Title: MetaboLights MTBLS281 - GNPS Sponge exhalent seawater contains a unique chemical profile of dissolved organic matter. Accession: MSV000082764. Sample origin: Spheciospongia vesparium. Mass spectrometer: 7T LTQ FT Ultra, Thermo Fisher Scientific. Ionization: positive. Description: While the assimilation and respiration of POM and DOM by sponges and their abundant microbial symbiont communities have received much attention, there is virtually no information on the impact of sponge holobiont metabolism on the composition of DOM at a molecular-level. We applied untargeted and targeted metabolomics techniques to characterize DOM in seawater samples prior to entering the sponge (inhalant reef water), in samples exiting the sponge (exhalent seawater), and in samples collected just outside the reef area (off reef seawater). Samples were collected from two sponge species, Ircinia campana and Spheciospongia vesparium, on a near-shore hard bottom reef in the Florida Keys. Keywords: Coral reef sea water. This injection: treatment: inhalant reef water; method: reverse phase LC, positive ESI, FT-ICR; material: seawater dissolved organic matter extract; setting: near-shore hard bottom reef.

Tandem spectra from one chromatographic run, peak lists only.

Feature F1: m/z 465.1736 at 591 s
```text
x=447.1642 y=1000
x=446.1977 y=715
x=448.1662 y=260
x=429.1139 y=219
x=420.1525 y=190
x=419.1290 y=163
x=421.2378 y=117
x=428.2829 y=116
x=455.3818 y=88
x=403.1162 y=70
```

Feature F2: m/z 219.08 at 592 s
```text
x=146.9742 y=1000
x=201.0178 y=355
x=191.0761 y=125
x=177.0067 y=83
x=202.1127 y=60
x=148.0015 y=57
x=173.0978 y=51
x=200.1100 y=48
x=175.0240 y=42
x=159.0256 y=41
```

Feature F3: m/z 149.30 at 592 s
```text
x=120.9262 y=1000
x=130.9723 y=481
x=92.9335 y=124
x=122.0180 y=113
x=107.0608 y=97
x=107.9245 y=89
x=132.0547 y=78
x=105.9872 y=42
x=105.0358 y=38
x=119.0050 y=33
```

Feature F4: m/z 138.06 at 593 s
```text
x=120.0079 y=1000
x=95.9949 y=849
x=109.9702 y=439
x=123.0897 y=148
x=97.0067 y=143
x=111.0954 y=95
x=125.9073 y=78
x=120.9241 y=67
x=93.9928 y=59
x=69.0031 y=38
```

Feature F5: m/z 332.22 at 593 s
```text
x=314.1212 y=1000
x=314.9966 y=254
x=288.1882 y=131
x=286.1959 y=126
x=296.2112 y=106
x=297.0099 y=71
x=271.8958 y=58
x=287.1480 y=46
x=304.1239 y=42
x=260.0034 y=40
```

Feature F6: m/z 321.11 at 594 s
```text
x=303.1106 y=1000
x=275.1105 y=440
x=304.0592 y=220
x=293.0943 y=201
x=260.0389 y=181
x=261.0548 y=177
x=277.1637 y=106
x=275.9547 y=97
x=285.0325 y=89
x=257.1266 y=84
```

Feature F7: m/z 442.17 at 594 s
```text
x=424.1158 y=1000
x=423.2002 y=395
x=425.0667 y=381
x=398.1478 y=176
x=406.1308 y=162
x=407.0537 y=159
x=380.1286 y=104
x=396.2022 y=85
x=397.1350 y=84
x=381.2165 y=70
```

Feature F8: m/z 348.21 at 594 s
```text
x=330.1779 y=1000
x=331.0761 y=273
x=304.0755 y=170
x=329.2428 y=142
x=302.0886 y=135
x=312.2441 y=80
x=303.1060 y=65
x=248.0853 y=62
x=320.1964 y=60
x=220.1509 y=60
```

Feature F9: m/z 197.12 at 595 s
```text
x=178.9889 y=1000
x=154.9453 y=145
x=169.0195 y=117
x=180.0620 y=103
x=137.0438 y=102
x=151.0243 y=78
x=160.9986 y=61
x=139.0042 y=36
x=152.0398 y=35
x=135.0860 y=31
```

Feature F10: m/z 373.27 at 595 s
```text
x=188.0514 y=1000
x=355.0882 y=238
x=155.9688 y=107
x=356.0540 y=106
x=137.9973 y=81
x=329.2091 y=45
x=327.1325 y=39
x=330.2157 y=37
x=354.2836 y=34
x=328.1415 y=31
```

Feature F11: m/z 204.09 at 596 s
```text
x=185.9491 y=1000
x=125.8510 y=274
x=167.9884 y=220
x=175.9861 y=132
x=129.9152 y=115
x=158.0150 y=82
x=162.0511 y=80
x=186.9736 y=79
x=137.9435 y=61
x=143.9272 y=43
```

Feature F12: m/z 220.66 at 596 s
```text
x=201.9141 y=1000
x=203.0316 y=541
x=174.0803 y=297
x=147.9716 y=274
x=178.1168 y=185
x=146.8874 y=157
x=175.0051 y=138
x=192.0224 y=138
x=192.9600 y=108
x=178.9202 y=92
```

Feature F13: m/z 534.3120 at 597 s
```text
x=517.1374 y=1000
x=516.2179 y=557
x=499.0356 y=128
x=490.1611 y=112
x=498.1807 y=89
x=489.0969 y=49
x=472.2182 y=47
x=406.3124 y=40
x=488.1379 y=39
x=524.7210 y=38
```

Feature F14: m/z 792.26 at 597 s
```text
x=774.1082 y=1000
x=748.1326 y=362
x=770.1688 y=172
x=775.3314 y=133
x=774.8023 y=116
x=756.3477 y=91
x=746.1905 y=79
x=761.2351 y=75
x=720.5824 y=68
x=773.1839 y=64
```

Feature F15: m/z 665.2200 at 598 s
```text
x=647.0865 y=1000
x=646.1866 y=322
x=621.3173 y=211
x=648.0548 y=204
x=629.2172 y=105
x=620.3350 y=101
x=603.2273 y=85
x=656.1340 y=71
x=602.4368 y=60
x=618.5978 y=59
```

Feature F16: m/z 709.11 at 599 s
```text
x=691.1345 y=1000
x=690.2520 y=540
x=672.2484 y=188
x=664.2098 y=167
x=665.1879 y=162
x=673.0570 y=135
x=655.0492 y=83
x=699.7504 y=76
x=692.1254 y=74
x=663.1462 y=62
```

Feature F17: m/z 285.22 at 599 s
```text
x=224.1667 y=1000
x=267.0903 y=928
x=239.0560 y=118
x=268.0611 y=117
x=241.1227 y=75
x=196.0809 y=58
x=257.0364 y=54
x=248.9564 y=50
x=225.0634 y=40
x=242.0997 y=37
```

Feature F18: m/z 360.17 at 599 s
```text
x=342.1389 y=1000
x=343.0014 y=399
x=324.1116 y=187
x=316.1995 y=132
x=314.1320 y=118
x=300.2155 y=110
x=325.0402 y=109
x=315.1123 y=104
x=246.0565 y=85
x=260.0443 y=74
```

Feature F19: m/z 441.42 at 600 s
```text
x=423.1683 y=1000
x=424.1872 y=629
x=405.1825 y=186
x=397.1472 y=132
x=406.1075 y=101
x=395.0319 y=95
x=398.0793 y=92
x=380.2198 y=84
x=379.1538 y=71
x=396.0912 y=70
```

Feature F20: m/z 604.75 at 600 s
```text
x=586.1559 y=1000
x=587.1501 y=960
x=560.3166 y=260
x=568.1600 y=186
x=569.0582 y=167
x=561.1620 y=107
x=559.3213 y=97
x=588.3018 y=95
x=542.0374 y=94
x=595.8172 y=80
```

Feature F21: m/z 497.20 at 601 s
```text
x=479.1303 y=1000
x=480.1612 y=235
x=461.2111 y=178
x=453.1681 y=112
x=451.1198 y=101
x=488.2371 y=76
x=478.1736 y=56
x=435.2198 y=54
x=433.2546 y=51
x=452.1223 y=48
```

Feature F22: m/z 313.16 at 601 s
```text
x=295.1204 y=1000
x=296.0991 y=303
x=267.0452 y=174
x=277.0645 y=168
x=285.0606 y=165
x=269.0226 y=143
x=254.1821 y=76
x=249.1351 y=72
x=251.1292 y=62
x=239.0953 y=55
```

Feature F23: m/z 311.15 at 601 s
```text
x=293.0558 y=1000
x=294.1021 y=189
x=265.1039 y=164
x=275.1487 y=145
x=283.1905 y=141
x=267.2106 y=126
x=246.9961 y=102
x=251.0729 y=92
x=266.0280 y=56
x=235.1472 y=49
```

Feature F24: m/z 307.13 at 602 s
```text
x=289.0534 y=1000
x=265.0929 y=591
x=247.0877 y=315
x=288.0865 y=216
x=290.0876 y=127
x=271.1162 y=127
x=261.0179 y=119
x=263.1009 y=108
x=244.9827 y=75
x=262.1467 y=65
```

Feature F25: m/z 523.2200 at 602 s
```text
x=505.0862 y=1000
x=506.1460 y=209
x=487.0930 y=152
x=479.1789 y=97
x=504.2672 y=87
x=488.0313 y=77
x=461.1903 y=74
x=477.1469 y=67
x=478.2090 y=51
x=443.1383 y=45
```

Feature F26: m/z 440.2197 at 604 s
```text
x=378.2017 y=1000
x=410.2377 y=532
x=422.2276 y=414
x=220.1597 y=371
x=334.2017 y=319
x=379.1862 y=229
x=423.1649 y=139
x=178.1505 y=124
x=411.2285 y=123
x=396.1353 y=122
```

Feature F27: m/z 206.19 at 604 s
```text
x=191.0974 y=1000
x=164.1067 y=587
x=187.9848 y=537
x=150.1465 y=138
x=162.2089 y=97
x=176.0647 y=95
x=160.0739 y=71
x=178.0355 y=66
x=147.0055 y=66
x=163.0726 y=53
```

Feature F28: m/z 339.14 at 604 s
```text
x=321.0672 y=1000
x=303.0204 y=210
x=322.0872 y=209
x=293.0331 y=168
x=320.2127 y=155
x=295.2361 y=117
x=294.1612 y=93
x=311.0471 y=78
x=339.1427 y=61
x=307.0477 y=58
```

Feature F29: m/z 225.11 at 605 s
```text
x=206.9615 y=1000
x=179.1248 y=153
x=197.0328 y=112
x=206.1667 y=109
x=208.0750 y=100
x=164.9432 y=94
x=189.2164 y=69
x=181.0164 y=67
x=182.0932 y=62
x=167.1271 y=49
```

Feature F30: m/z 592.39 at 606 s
```text
x=547.1366 y=1000
x=574.1688 y=758
x=575.1201 y=346
x=548.2276 y=140
x=556.0823 y=132
x=503.1646 y=124
x=556.9592 y=113
x=583.1856 y=78
x=530.3127 y=70
x=546.2755 y=68
```

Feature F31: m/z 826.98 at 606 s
```text
x=808.1368 y=1000
x=809.0781 y=660
x=782.2640 y=339
x=783.1517 y=320
x=764.2596 y=258
x=790.2901 y=127
x=791.0978 y=121
x=515.3374 y=91
x=710.2436 y=91
x=721.4062 y=84
```

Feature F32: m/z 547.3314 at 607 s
```text
x=529.2068 y=1000
x=503.1398 y=343
x=530.1149 y=339
x=176.9576 y=200
x=459.1226 y=171
x=512.0795 y=118
x=309.1942 y=113
x=511.2210 y=111
x=265.0925 y=104
x=528.3198 y=100
```

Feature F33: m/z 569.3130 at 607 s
```text
x=551.0365 y=1000
x=525.1488 y=226
x=551.8975 y=205
x=533.1209 y=182
x=552.4576 y=164
x=534.0953 y=153
x=550.1605 y=138
x=515.1472 y=77
x=524.2452 y=67
x=507.2330 y=65
```

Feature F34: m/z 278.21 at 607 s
```text
x=260.0793 y=1000
x=261.0443 y=354
x=201.0745 y=174
x=243.1369 y=161
x=249.1917 y=154
x=215.0105 y=132
x=232.1600 y=124
x=152.9725 y=97
x=234.0856 y=97
x=147.0130 y=92
```

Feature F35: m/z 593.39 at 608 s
```text
x=575.1885 y=1000
x=547.2745 y=968
x=548.2207 y=709
x=576.1416 y=436
x=557.0753 y=168
x=549.1075 y=133
x=558.0523 y=131
x=561.1730 y=81
x=503.1808 y=74
x=459.2785 y=67
```

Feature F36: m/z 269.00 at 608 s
```text
x=251.0679 y=1000
x=141.0265 y=803
x=250.1842 y=571
x=233.0650 y=188
x=180.1042 y=167
x=225.2227 y=163
x=223.1380 y=158
x=241.0080 y=130
x=122.9132 y=103
x=210.1029 y=102
```

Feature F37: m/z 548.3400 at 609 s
```text
x=530.1460 y=1000
x=531.0923 y=431
x=504.1791 y=200
x=513.0626 y=190
x=512.1495 y=138
x=503.2777 y=95
x=468.2117 y=79
x=488.2510 y=69
x=221.0328 y=67
x=505.2075 y=65
```

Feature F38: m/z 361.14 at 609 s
```text
x=343.0632 y=1000
x=333.0934 y=422
x=342.2594 y=235
x=315.0492 y=233
x=325.0454 y=141
x=317.2025 y=94
x=344.0743 y=93
x=301.0718 y=86
x=316.1757 y=77
x=283.0296 y=75
```

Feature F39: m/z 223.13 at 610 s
```text
x=205.0494 y=1000
x=163.0514 y=337
x=177.0691 y=234
x=181.1335 y=211
x=195.0664 y=196
x=206.0113 y=100
x=179.1694 y=81
x=191.0580 y=68
x=165.0878 y=67
x=167.0284 y=57
```

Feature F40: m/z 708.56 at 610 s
```text
x=690.0751 y=1000
x=691.2393 y=534
x=664.1204 y=287
x=673.0468 y=190
x=690.6442 y=166
x=672.0270 y=108
x=646.2028 y=102
x=665.3657 y=91
x=663.1415 y=71
x=628.3450 y=64
```

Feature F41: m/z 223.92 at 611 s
```text
x=206.0216 y=1000
x=205.0151 y=622
x=181.0233 y=222
x=177.0151 y=185
x=163.9856 y=160
x=162.9810 y=137
x=178.0794 y=132
x=164.9927 y=124
x=195.0227 y=115
x=182.1532 y=111
```

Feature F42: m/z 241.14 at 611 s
```text
x=223.0237 y=1000
x=195.0603 y=126
x=181.0011 y=109
x=205.1259 y=104
x=224.0681 y=89
x=213.0436 y=79
x=199.0294 y=59
x=196.0777 y=48
x=123.1426 y=48
x=196.9656 y=47
```

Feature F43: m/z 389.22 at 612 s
```text
x=371.1460 y=1000
x=345.1012 y=672
x=272.0946 y=244
x=259.1471 y=205
x=343.1078 y=178
x=344.1958 y=166
x=361.1382 y=141
x=327.0703 y=137
x=372.0859 y=136
x=191.1033 y=120
```

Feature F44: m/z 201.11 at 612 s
```text
x=155.0291 y=1000
x=182.9996 y=911
x=173.0194 y=222
x=158.9882 y=213
x=140.9529 y=112
x=160.0822 y=79
x=168.9168 y=78
x=186.1621 y=75
x=184.1001 y=70
x=165.1569 y=66
```

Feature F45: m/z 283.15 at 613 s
```text
x=265.0684 y=1000
x=265.9961 y=168
x=237.0550 y=165
x=247.0984 y=152
x=239.2094 y=99
x=255.0818 y=91
x=223.0108 y=67
x=241.1236 y=64
x=236.2216 y=59
x=211.0281 y=57
```

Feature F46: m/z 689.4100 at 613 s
```text
x=671.2590 y=1000
x=653.1583 y=259
x=645.1186 y=233
x=672.0964 y=207
x=627.1084 y=165
x=654.0402 y=79
x=657.1367 y=75
x=646.1519 y=75
x=629.2123 y=69
x=561.4363 y=64
```

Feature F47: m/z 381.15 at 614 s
```text
x=363.0892 y=1000
x=345.1239 y=163
x=337.1176 y=119
x=335.0270 y=111
x=364.0363 y=107
x=317.1568 y=75
x=319.1185 y=71
x=362.3021 y=70
x=349.1988 y=50
x=336.1663 y=43
```

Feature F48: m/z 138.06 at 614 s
```text
x=119.9230 y=1000
x=95.9414 y=544
x=110.0438 y=157
x=81.9358 y=98
x=95.0240 y=58
x=91.9006 y=38
```

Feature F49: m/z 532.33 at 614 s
```text
x=514.2734 y=1000
x=515.1772 y=522
x=488.3160 y=308
x=496.2170 y=148
x=370.2740 y=133
x=522.9628 y=126
x=489.1975 y=111
x=497.0748 y=84
x=513.7300 y=67
x=470.2332 y=65
```

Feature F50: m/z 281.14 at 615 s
```text
x=263.1079 y=1000
x=235.0309 y=232
x=262.2246 y=205
x=264.0247 y=121
x=245.1948 y=117
x=253.1524 y=100
x=221.0708 y=91
x=237.1395 y=91
x=249.1128 y=50
x=222.9834 y=49
```

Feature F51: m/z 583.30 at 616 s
```text
x=565.1652 y=1000
x=525.2734 y=712
x=566.1115 y=277
x=526.2092 y=180
x=547.1843 y=104
x=548.1473 y=102
x=539.1611 y=90
x=521.1396 y=86
x=540.0165 y=81
x=574.1420 y=66
```

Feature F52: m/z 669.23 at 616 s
```text
x=651.1842 y=1000
x=650.2953 y=330
x=633.1820 y=206
x=615.0813 y=189
x=652.1471 y=158
x=625.2089 y=156
x=624.1901 y=93
x=607.4265 y=79
x=632.3690 y=64
x=616.1797 y=60
```

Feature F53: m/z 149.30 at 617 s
```text
x=120.8945 y=1000
x=131.0547 y=938
x=107.0834 y=390
x=92.9833 y=234
x=106.1003 y=152
x=108.9095 y=73
x=105.0364 y=73
x=67.0313 y=43
```

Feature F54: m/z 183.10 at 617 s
```text
x=164.9619 y=1000
x=141.8219 y=208
x=136.9568 y=174
x=166.0894 y=125
x=122.8628 y=120
x=155.0873 y=116
x=118.9740 y=91
x=183.0998 y=81
x=141.0325 y=59
x=124.9991 y=55
```

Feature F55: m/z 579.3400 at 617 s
```text
x=561.1049 y=1000
x=562.1745 y=579
x=543.1339 y=173
x=535.2332 y=161
x=544.0493 y=134
x=518.0754 y=72
x=517.1340 y=70
x=569.6877 y=66
x=533.0267 y=64
x=515.0361 y=57
```

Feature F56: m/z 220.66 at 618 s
```text
x=203.0058 y=1000
x=202.0202 y=764
x=178.0630 y=155
x=174.9961 y=143
x=192.0693 y=131
x=193.0560 y=124
x=176.1095 y=95
x=149.9848 y=94
x=160.8750 y=80
x=177.1451 y=76
```

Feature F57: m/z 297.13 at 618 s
```text
x=279.0660 y=1000
x=251.0965 y=160
x=278.1800 y=132
x=253.0520 y=110
x=261.0463 y=104
x=280.0686 y=102
x=269.1755 y=87
x=237.1087 y=79
x=236.1852 y=47
x=252.1157 y=45
```

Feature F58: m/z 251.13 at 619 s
```text
x=233.0471 y=1000
x=205.0323 y=178
x=234.0522 y=165
x=116.9304 y=106
x=215.1277 y=103
x=174.9143 y=94
x=232.1315 y=92
x=223.0797 y=80
x=191.0657 y=70
x=209.1714 y=67
```

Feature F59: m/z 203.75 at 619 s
```text
x=185.9734 y=1000
x=184.9550 y=416
x=126.0029 y=385
x=176.1053 y=275
x=175.1580 y=234
x=168.1019 y=203
x=159.1325 y=176
x=146.8772 y=155
x=160.0354 y=154
x=186.9792 y=148
```

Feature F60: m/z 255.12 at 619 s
```text
x=237.0566 y=1000
x=236.1448 y=202
x=208.9982 y=198
x=255.1225 y=126
x=238.0983 y=114
x=227.0484 y=112
x=219.2193 y=91
x=195.1153 y=86
x=194.1469 y=86
x=213.0475 y=66
```

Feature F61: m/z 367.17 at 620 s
```text
x=349.1173 y=1000
x=348.2309 y=363
x=331.1134 y=196
x=321.0452 y=184
x=350.1451 y=159
x=308.1037 y=112
x=320.2907 y=93
x=323.1128 y=82
x=322.1108 y=64
x=307.0341 y=63
```

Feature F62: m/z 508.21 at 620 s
```text
x=490.0858 y=1000
x=464.2684 y=239
x=491.0767 y=170
x=472.1255 y=159
x=422.2341 y=129
x=404.0638 y=102
x=489.2855 y=95
x=473.1104 y=92
x=446.3258 y=78
x=462.2168 y=78
```

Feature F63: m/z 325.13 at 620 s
```text
x=307.0122 y=1000
x=268.1133 y=452
x=269.1335 y=411
x=279.1662 y=135
x=281.0529 y=135
x=308.0620 y=108
x=289.0742 y=105
x=265.0146 y=71
x=260.8857 y=65
x=306.2365 y=64
```

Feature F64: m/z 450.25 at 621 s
```text
x=432.1607 y=1000
x=433.1335 y=305
x=414.1498 y=151
x=406.1633 y=108
x=404.1410 y=86
x=431.1377 y=85
x=388.1964 y=80
x=415.0515 y=64
x=390.1824 y=61
x=405.2962 y=61
```

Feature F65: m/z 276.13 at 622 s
```text
x=258.0600 y=1000
x=230.0934 y=150
x=248.0721 y=140
x=259.0878 y=128
x=216.0943 y=114
x=232.0725 y=97
x=218.0909 y=77
x=206.1675 y=74
x=220.1234 y=70
x=244.2436 y=67
```

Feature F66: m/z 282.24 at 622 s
```text
x=264.0411 y=1000
x=236.1629 y=211
x=265.0258 y=194
x=246.0759 y=105
x=152.0282 y=95
x=238.1308 y=82
x=123.0142 y=61
x=254.2172 y=58
x=247.1764 y=57
x=97.9888 y=55
```

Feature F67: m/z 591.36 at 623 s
```text
x=573.1339 y=1000
x=574.1400 y=440
x=547.2747 y=324
x=555.2159 y=140
x=555.9880 y=76
x=548.2056 y=73
x=309.0424 y=70
x=537.1647 y=69
x=503.1929 y=68
x=546.3320 y=59
```

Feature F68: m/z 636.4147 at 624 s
```text
x=591.1550 y=1000
x=618.1127 y=826
x=619.1047 y=535
x=592.1853 y=172
x=601.0732 y=128
x=600.1440 y=126
x=575.3568 y=111
x=626.7015 y=93
x=590.1497 y=85
x=593.3507 y=84
```

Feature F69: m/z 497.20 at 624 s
```text
x=479.1859 y=1000
x=480.2026 y=265
x=453.0991 y=165
x=461.0451 y=138
x=451.0354 y=113
x=321.8616 y=89
x=478.5074 y=71
x=488.0959 y=67
x=462.2808 y=56
x=454.2264 y=54
```

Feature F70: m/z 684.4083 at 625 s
```text
x=666.3296 y=1000
x=570.1887 y=409
x=454.2756 y=194
x=227.1831 y=159
x=640.2925 y=122
x=665.7999 y=74
x=667.2490 y=66
x=648.1346 y=58
x=648.8699 y=37
```

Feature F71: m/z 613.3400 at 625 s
```text
x=595.1047 y=1000
x=596.1609 y=290
x=569.3096 y=199
x=577.3126 y=124
x=551.1832 y=75
x=578.1127 y=52
x=567.1888 y=51
x=581.0568 y=46
x=570.1117 y=44
x=562.8416 y=43
```

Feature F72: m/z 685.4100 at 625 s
```text
x=666.3401 y=1000
x=667.2487 y=900
x=570.2340 y=631
x=571.1828 y=271
x=454.2515 y=215
x=227.1193 y=210
x=668.1685 y=93
x=455.3075 y=79
x=648.4161 y=73
x=641.3536 y=65
```

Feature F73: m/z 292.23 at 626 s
```text
x=166.0815 y=1000
x=274.1491 y=200
x=246.1837 y=46
x=275.0919 y=34
x=248.1815 y=33
```

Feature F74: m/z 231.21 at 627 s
```text
x=199.1738 y=1000
x=212.9868 y=186
x=170.0573 y=94
x=143.0043 y=68
x=203.0744 y=49
x=185.0624 y=44
x=88.9603 y=41
x=214.0947 y=39
```

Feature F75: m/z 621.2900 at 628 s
```text
x=603.1581 y=1000
x=426.2147 y=412
x=604.2513 y=269
x=559.1791 y=139
x=500.2188 y=135
x=602.3803 y=119
x=585.2256 y=116
x=577.1844 y=115
x=245.1311 y=95
x=304.1316 y=93
```

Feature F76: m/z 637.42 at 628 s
```text
x=619.1846 y=1000
x=620.0825 y=601
x=592.1114 y=264
x=593.1971 y=234
x=601.2499 y=205
x=602.1794 y=88
x=628.2062 y=85
x=594.2095 y=76
x=591.4244 y=70
x=590.8662 y=65
```

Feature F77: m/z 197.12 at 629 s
```text
x=179.0533 y=1000
x=135.0051 y=477
x=161.0071 y=141
x=150.9931 y=46
x=167.0461 y=39
x=106.9438 y=37
x=133.0680 y=32
```

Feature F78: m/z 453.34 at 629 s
```text
x=435.2668 y=1000
x=436.2164 y=184
x=322.2429 y=146
x=417.1862 y=69
x=409.1880 y=65
x=407.0039 y=54
x=410.1700 y=47
x=453.3368 y=47
x=418.1122 y=41
x=408.1208 y=35
```

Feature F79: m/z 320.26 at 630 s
```text
x=302.1288 y=1000
x=276.1643 y=198
x=274.1114 y=191
x=303.0483 y=147
x=284.0777 y=85
x=121.0126 y=64
x=292.1210 y=60
x=260.0766 y=58
x=112.0531 y=56
x=275.0376 y=55
```

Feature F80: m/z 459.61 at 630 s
```text
x=441.1364 y=1000
x=442.1423 y=661
x=415.0963 y=208
x=416.0547 y=137
x=414.0154 y=134
x=424.1115 y=114
x=423.0306 y=109
x=397.2363 y=94
x=398.0909 y=74
x=413.1525 y=71
```

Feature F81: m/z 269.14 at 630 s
```text
x=251.0842 y=1000
x=241.0869 y=124
x=223.0626 y=123
x=233.1795 y=119
x=252.0430 y=114
x=209.0493 y=96
x=225.1330 y=67
x=181.1429 y=50
x=250.1249 y=44
x=227.1418 y=42
```

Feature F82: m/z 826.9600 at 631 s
```text
x=808.1785 y=1000
x=809.2516 y=487
x=808.6982 y=333
x=790.4000 y=290
x=783.2994 y=161
x=795.3303 y=144
x=764.1984 y=132
x=782.1135 y=110
x=791.3020 y=89
x=762.1686 y=85
```

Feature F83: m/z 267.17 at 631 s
```text
x=249.0732 y=1000
x=127.0379 y=454
x=221.1053 y=159
x=231.0502 y=72
x=183.0180 y=64
x=250.0496 y=63
x=223.1222 y=55
x=207.0808 y=46
x=239.1076 y=45
x=166.0040 y=39
```

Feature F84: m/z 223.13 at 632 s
```text
x=205.0381 y=1000
x=163.0568 y=688
x=181.0557 y=155
x=176.9478 y=150
x=206.0174 y=134
x=195.0704 y=120
x=165.0594 y=81
x=178.0474 y=62
x=167.1098 y=55
x=178.9506 y=51
```

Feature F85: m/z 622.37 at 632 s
```text
x=605.1599 y=1000
x=604.1199 y=536
x=587.2377 y=161
x=578.2808 y=146
x=586.1544 y=72
x=560.2939 y=56
x=577.3196 y=45
x=559.1489 y=42
x=561.1934 y=37
x=568.8404 y=35
```

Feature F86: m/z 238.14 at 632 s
```text
x=220.0433 y=1000
x=191.9814 y=131
x=210.1608 y=117
x=221.0873 y=114
x=178.1529 y=58
x=193.1230 y=52
x=194.0253 y=48
x=195.9994 y=42
x=164.1271 y=30
```

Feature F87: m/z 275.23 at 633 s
```text
x=160.0681 y=1000
x=257.0568 y=916
x=128.0278 y=248
x=258.0651 y=234
x=231.0247 y=192
x=247.0091 y=151
x=229.1978 y=142
x=230.0403 y=93
x=191.0169 y=62
x=233.1291 y=58
```

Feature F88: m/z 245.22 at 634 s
```text
x=228.1280 y=1000
x=160.0757 y=302
x=227.0771 y=243
x=128.0340 y=67
x=216.9781 y=48
```

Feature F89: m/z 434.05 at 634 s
```text
x=416.0518 y=1000
x=415.1846 y=449
x=398.1415 y=104
x=390.1896 y=103
x=288.0825 y=97
x=417.2078 y=80
x=388.1572 y=75
x=387.0713 y=63
x=397.1348 y=57
x=389.2039 y=55
```

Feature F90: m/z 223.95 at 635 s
```text
x=206.0065 y=1000
x=205.0477 y=549
x=163.0626 y=164
x=164.9512 y=110
x=178.0715 y=104
x=181.0238 y=101
x=164.0689 y=81
x=196.1551 y=79
x=177.0097 y=78
x=206.9957 y=73
```

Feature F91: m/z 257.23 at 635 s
```text
x=240.1893 y=1000
x=197.2125 y=207
x=198.1325 y=135
x=239.0684 y=132
x=215.1039 y=72
x=114.9150 y=50
x=114.0225 y=36
```

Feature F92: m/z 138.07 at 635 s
```text
x=119.9735 y=1000
x=96.0096 y=785
x=110.0282 y=565
x=97.0510 y=398
x=121.0505 y=319
x=94.8615 y=143
x=107.9116 y=119
x=68.8857 y=109
x=109.0773 y=73
x=67.0192 y=73
```

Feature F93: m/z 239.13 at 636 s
```text
x=221.0247 y=1000
x=193.0497 y=128
x=211.0448 y=109
x=197.0793 y=101
x=179.1502 y=91
x=202.9845 y=91
x=221.9524 y=47
x=193.9815 y=45
x=133.0319 y=44
x=175.0834 y=40
```

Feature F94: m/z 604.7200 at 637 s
```text
x=587.1634 y=1000
x=586.0850 y=939
x=569.0958 y=234
x=568.1572 y=214
x=560.1752 y=183
x=561.0795 y=167
x=559.2939 y=84
x=572.1788 y=69
x=542.1490 y=60
x=516.3902 y=59
```

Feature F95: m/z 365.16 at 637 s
```text
x=347.0538 y=1000
x=346.2017 y=165
x=329.1849 y=151
x=319.1710 y=142
x=348.0857 y=105
x=321.1896 y=84
x=320.1998 y=77
x=328.3048 y=54
x=305.1093 y=52
x=300.9990 y=48
```

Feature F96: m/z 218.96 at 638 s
```text
x=200.9281 y=1000
x=200.0118 y=83
x=177.0987 y=54
x=191.0025 y=52
x=189.9921 y=39
x=175.1324 y=36
```

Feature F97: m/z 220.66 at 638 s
```text
x=202.0372 y=1000
x=203.0916 y=882
x=174.0622 y=236
x=174.9601 y=224
x=193.1721 y=218
x=179.0260 y=217
x=178.0398 y=138
x=176.9773 y=123
x=164.9326 y=119
x=204.0027 y=111
```

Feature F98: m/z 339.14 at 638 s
```text
x=321.1418 y=1000
x=320.3917 y=169
x=303.0981 y=135
x=322.0724 y=124
x=293.0321 y=109
x=295.0755 y=77
x=294.1274 y=56
x=270.1683 y=53
x=279.0579 y=53
x=311.0286 y=51
```

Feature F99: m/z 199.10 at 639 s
```text
x=180.9232 y=1000
x=199.1005 y=754
x=170.9954 y=175
x=97.0563 y=154
x=153.0696 y=140
x=82.9329 y=139
x=163.0425 y=135
x=157.1296 y=125
x=135.0651 y=106
x=139.0695 y=105
```

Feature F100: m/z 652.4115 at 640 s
```text
x=636.2160 y=1000
x=635.1067 y=642
x=617.1050 y=92
x=609.3311 y=56
x=591.1987 y=56
x=618.1512 y=47
x=607.2007 y=39
x=617.6063 y=34
```
